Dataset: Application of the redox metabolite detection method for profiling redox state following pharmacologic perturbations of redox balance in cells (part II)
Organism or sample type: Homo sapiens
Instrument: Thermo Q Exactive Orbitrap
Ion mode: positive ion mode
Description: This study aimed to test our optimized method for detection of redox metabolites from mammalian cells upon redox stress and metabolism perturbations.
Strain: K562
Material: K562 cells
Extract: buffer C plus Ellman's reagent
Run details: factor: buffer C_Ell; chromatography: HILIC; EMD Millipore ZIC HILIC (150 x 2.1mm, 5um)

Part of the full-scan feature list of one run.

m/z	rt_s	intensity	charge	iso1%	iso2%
440.267	302	1.8e5	-	-	-
114.055	302	1.7e5	-	-	-
448.363	302	1.5e5	-	-	-
426.169	302	1.3e5	-	-	-
242.099	302	1.1e5	-	-	-
763.594	302	1.0e5	-	-	-
772.618	302	8.3e4	-	-	-
290.134	302	8.2e4	-	-	-
219.195	302	7.9e4	-	-	-
365.206	302	7.4e4	-	-	-
203.183	302	7.1e4	-	-	-
415.211	302	5.9e4	-	-	-
112.050	304	7.8e5	-	-	-
201.087	304	2.9e5	-	-	-
182.048	304	2.3e5	-	-	-
161.038	304	2.1e5	-	-	-
444.031	304	1.5e5	-	-	-
464.373	304	9.9e4	-	-	-
399.249	304	9.1e4	-	-	-
474.009	304	9.0e4	-	-	-
335.015	304	8.8e4	-	-	-
312.228	304	7.1e4	-	-	-
813.681	304	7.0e4	-	-	-
250.188	304	5.1e4	-	-	-
139.123	306	2.4e5	-	-	-
382.033	306	1.9e5	-	-	-
188.092	306	1.6e5	-	-	-
148.060	306	1.3e5	-	-	-
263.160	306	1.2e5	-	-	-
335.192	306	6.4e4	-	-	-
217.154	308	1.2e5	-	-	-
159.149	308	1.1e5	-	-	-
183.068	308	8.5e4	-	-	-
250.128	308	7.6e4	-	-	-
192.050	308	7.2e4	-	-	-
211.071	308	5.9e4	-	-	-
113.054	308	5.4e4	-	-	-
474.378	308	5.3e4	-	-	-
83.060	310	1.4e5	-	-	-
127.123	310	8.9e4	-	-	-
120.056	310	7.4e4	-	-	-
333.334	310	5.8e4	-	-	-
304.248	310	5.5e4	-	-	-
125.084	310	5.5e4	-	-	-
262.164	312	6.8e5	1	22	-
178.086	312	5.1e5	-	-	-
427.073	312	3.1e5	-	-	-
123.092	312	1.4e5	-	-	-
137.046	312	1.1e5	-	-	-
164.044	312	9.4e4	-	-	-
74.060	312	8.6e4	-	-	-
148.097	314	4.3e5	-	-	-
166.072	314	1.1e5	-	-	-
111.092	314	8.2e4	-	-	-
170.117	314	6.1e4	-	-	-
837.916	317	5.6e5	1	66	21
217.097	317	2.1e5	-	-	-
273.157	317	1.4e5	-	-	-
610.182	317	1.4e5	-	-	-
183.113	317	1.1e5	-	-	-
252.997	317	1.0e5	-	-	-
172.169	317	8.7e4	-	-	-
74.098	317	7.8e4	-	-	-
132.096	319	8.2e5	-	-	-
144.982	319	4.0e5	-	-	-
852.887	319	2.8e5	1	45	37
298.114	319	2.4e5	-	-	-
313.143	319	2.4e5	-	-	-
271.038	319	2.3e5	-	-	-
330.059	319	1.9e5	-	-	-
242.113	319	1.6e5	-	-	-
235.169	319	1.6e5	-	-	-
163.086	319	1.5e5	-	-	-
177.113	319	1.4e5	-	-	-
174.055	319	1.4e5	-	-	-
120.044	319	1.4e5	-	-	-
183.078	319	1.2e5	-	-	-
94.065	319	1.2e5	-	-	-
383.217	319	1.1e5	-	-	-
193.133	319	1.1e5	-	-	-
150.055	319	9.6e4	-	-	-
374.062	319	9.1e4	-	-	-
526.221	319	8.8e4	-	-	-
403.304	319	5.8e4	-	-	-
92.110	321	6.8e5	-	-	-
258.108	321	5.3e5	-	-	-
111.055	321	5.2e5	-	-	-
136.076	321	4.3e5	-	-	-
758.568	321	4.0e5	1	57	-
126.066	321	3.9e5	-	-	-
782.960	321	3.7e5	1	48	-
138.102	321	3.4e5	-	-	-
386.988	321	3.0e5	-	-	-
243.170	321	2.8e5	-	-	-
186.076	321	2.8e5	-	-	-
146.060	321	2.8e5	-	-	-
332.330	321	2.6e5	-	-	-
512.206	321	2.1e5	-	-	-
231.074	321	2.1e5	-	-	-
469.436	321	2.0e5	-	-	-
208.169	321	1.7e5	-	-	-
138.116	321	1.6e5	-	-	-
210.196	321	1.6e5	-	-	-
301.048	321	1.5e5	-	-	-
735.570	321	1.4e5	-	-	-
195.101	321	1.4e5	-	-	-
174.112	321	1.2e5	-	-	-
719.576	321	1.2e5	-	-	-
178.122	321	1.1e5	-	-	-
235.080	321	1.1e5	-	-	-
509.217	321	1.1e5	-	-	-
154.086	321	1.0e5	-	-	-
121.039	321	9.4e4	-	-	-
318.154	321	5.4e4	-	-	-
370.233	323	1.0e6	1	24	-
630.048	323	9.5e5	1	30	16
202.180	323	8.3e5	-	-	-
203.103	323	7.7e5	-	-	-
221.092	323	7.5e5	1	13	-
136.062	323	6.8e5	-	-	-
245.149	323	6.7e5	-	-	-
133.099	323	6.7e5	-	-	-
788.614	323	5.9e5	-	-	-
787.602	323	4.8e5	-	-	-
135.101	323	4.0e5	-	-	-
86.099	323	3.9e5	-	-	-
187.108	323	3.9e5	-	-	-
129.066	323	3.3e5	-	-	-
244.190	323	2.8e5	-	-	-
228.195	323	2.8e5	-	-	-
158.154	323	2.7e5	-	-	-
706.537	323	2.6e5	1	53	-
132.142	323	2.4e5	-	-	-
358.197	323	2.3e5	-	-	-
87.093	323	2.1e5	-	-	-
113.107	323	2.0e5	-	-	-
560.045	323	2.0e5	-	-	-
132.112	323	1.9e5	-	-	-
171.138	323	1.9e5	-	-	-
86.100	323	1.8e5	-	-	-
122.096	323	1.8e5	-	-	-
138.122	323	1.7e5	-	-	-
554.334	323	1.5e5	-	-	-
166.053	323	1.5e5	-	-	-
328.011	323	1.3e5	-	-	-
227.175	323	1.3e5	-	-	-
132.120	323	1.3e5	-	-	-
86.075	323	1.2e5	-	-	-
131.896	323	1.1e5	-	-	-
173.128	323	1.1e5	-	-	-
140.070	323	1.0e5	-	-	-
514.312	323	1.0e5	-	-	-
252.101	323	1.0e5	-	-	-
763.593	323	8.7e4	-	-	-
400.243	323	8.4e4	-	-	-
191.111	323	7.8e4	-	-	-
534.399	323	7.7e4	-	-	-
151.112	323	5.8e4	-	-	-
172.116	325	4.7e5	-	-	-
804.942	325	4.5e5	1	49	22
746.604	325	4.0e5	1	62	-
227.139	325	3.8e5	-	-	-
226.180	325	3.8e5	-	-	-
239.148	325	2.7e5	-	-	-
146.980	325	1.9e5	-	-	-
208.064	325	1.7e5	-	-	-
339.344	325	1.5e5	-	-	-
720.588	325	1.4e5	-	-	-
360.362	325	1.4e5	-	-	-
201.123	325	1.3e5	-	-	-
620.436	325	1.2e5	-	-	-
482.405	325	1.2e5	-	-	-
517.420	325	1.1e5	-	-	-
116.107	325	1.1e5	-	-	-
560.415	325	1.0e5	-	-	-
477.151	325	1.0e5	-	-	-
772.969	325	1.0e5	-	-	-
342.169	325	9.4e4	-	-	-
429.197	325	8.8e4	-	-	-
176.066	325	7.8e4	-	-	-
111.092	325	7.3e4	-	-	-
336.326	325	6.8e4	-	-	-
226.107	325	6.4e4	-	-	-
204.105	327	1.2e5	-	-	-
102.091	327	1.1e5	-	-	-
372.065	327	1.1e5	-	-	-
415.211	327	1.0e5	-	-	-
242.077	327	1.0e5	-	-	-
333.334	327	9.0e4	-	-	-
260.123	327	7.5e4	-	-	-
426.304	327	6.9e4	-	-	-
304.248	327	6.8e4	-	-	-
121.072	329	3.4e5	-	-	-
110.035	329	9.2e4	-	-	-
219.195	329	8.1e4	-	-	-
281.085	329	7.8e4	-	-	-
163.075	329	7.2e4	-	-	-
143.154	329	6.3e4	-	-	-
173.092	331	3.9e5	-	-	-
431.383	331	2.0e5	-	-	-
